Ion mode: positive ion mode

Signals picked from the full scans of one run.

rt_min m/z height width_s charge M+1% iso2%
11.39 469.236 2.3e1 5 - - -
11.39 100.955 1.0e1 3 - - -
11.40 143.964 2.6e1 3 - - -
11.40 144.978 1.5e1 4 - - -
11.41 487.239 4.1e1 5 - - -
11.41 102.028 1.2e1 4 - - -
11.42 141.961 5.3e1 7 - - -
11.42 186.963 4.3e1 6 - - -
11.42 542.323 3.0e1 7 1 23 -
11.42 165.983 1.3e1 4 - - -
11.42 142.990 1.2e1 4 - - -
11.42 126.968 1.0e1 3 - - -
11.43 184.984 3.5e1 7 - - -
11.43 130.968 3.2e1 9 - - -
11.44 601.274 1.4e1 5 - - -
11.45 488.255 1.1e1 3 - - -
11.46 140.993 3.3e1 7 - - -
11.46 113.015 1.7e1 3 - - -
11.47 112.515 2.0e1 12 - - -
11.47 111.517 2.9e1 7 - - -
11.47 529.258 1.3e1 7 - - -
11.49 537.305 5.2e1 5 1 37 -
11.49 139.988 4.9e1 18 - - -
11.49 487.248 3.9e1 12 - - -
11.49 479.302 2.3e1 2 - - -
11.49 125.967 1.5e1 3 - - -
11.49 114.075 1.1e1 13 - - -
11.49 101.507 1.0e1 7 - - -
11.50 353.269 6.6e1 12 1 32 -
11.50 223.988 1.3e1 11 - - -
11.52 538.290 1.3e1 5 - - -
11.53 487.240 3.2e1 9 - - -
11.53 101.071 1.7e1 11 - - -
11.54 335.260 5.3e1 12 1 33 -
11.54 138.980 1.4e1 3 - - -
11.58 128.953 4.0e1 10 1 8 -
11.59 186.958 3.7e1 11 - - -
11.59 333.239 1.8e1 4 - - -
11.59 507.277 1.4e1 6 - - -
11.60 537.298 3.8e1 9 - - -
11.61 479.299 3.4e1 5 - - -
11.61 111.979 1.5e1 7 - - -
11.62 117.958 1.4e1 7 - - -
11.63 337.275 2.3e1 4 - - -
11.63 156.981 1.3e1 6 - - -
11.64 597.317 1.3e1 9 - - -
11.66 140.995 3.6e1 7 - - -
11.66 111.520 3.3e1 53 - - -
11.66 112.964 1.4e1 5 - - -
11.68 335.260 5.2e1 7 - - -
11.68 527.243 1.7e1 4 - - -
11.69 165.983 1.3e1 6 - - -
11.70 241.887 2.2e1 5 - - -
11.72 279.233 3.8e1 8 - - -
11.73 113.964 5.8e1 64 - - -
11.73 507.273 1.3e1 6 - - -
11.74 128.949 2.9e1 5 - - -
11.75 141.959 6.9e1 18 - - -
11.77 165.985 1.7e1 3 - - -
11.79 143.957 3.0e1 3 - - -
11.79 113.014 2.5e1 8 - - -
11.79 142.986 1.6e1 6 - - -
11.81 597.307 1.6e1 10 - - -
11.84 241.886 1.9e1 3 - - -
11.84 100.010 1.5e1 8 - - -
11.86 115.965 3.3e1 30 - - -
11.86 140.996 2.4e1 17 - - -
11.86 112.965 1.6e1 7 - - -
11.86 153.979 1.3e1 7 - - -
11.86 184.985 4.3e1 7 - - -
11.86 128.951 2.9e1 3 - - -
11.87 337.274 2.5e1 2 - - -
11.88 186.954 2.6e1 5 - - -
11.88 138.981 1.3e1 4 - - -
11.88 142.991 1.3e1 5 - - -
11.88 101.010 1.0e1 3 - - -
11.91 128.955 3.2e1 7 - - -
11.91 112.517 2.6e1 28 - - -
11.91 223.991 1.9e1 5 - - -
11.91 110.018 4.4e1 31 - - -
11.91 111.982 1.7e1 3 - - -
11.91 145.958 1.7e1 3 - - -
11.91 498.405 1.3e1 5 - - -
11.92 269.212 1.8e1 5 - - -
11.92 125.965 1.2e1 3 - - -
11.93 149.951 1.5e1 5 - - -
11.95 241.885 2.7e1 5 - - -
11.96 111.519 4.6e1 41 - - -
11.96 143.962 4.2e1 10 - - -
11.96 112.956 1.1e1 5 - - -
11.97 111.977 1.5e1 3 - - -
11.97 423.332 1.9e1 6 - - -
11.97 117.957 1.4e1 3 - - -
11.98 313.235 6.2e1 3 - - -
11.98 366.330 2.3e1 4 - - -
11.99 143.958 4.8e1 15 - - -
11.99 415.308 2.7e1 6 - - -
11.99 165.986 1.4e1 4 - - -
12.00 498.399 1.2e1 7 - - -
12.01 142.992 1.5e1 4 - - -
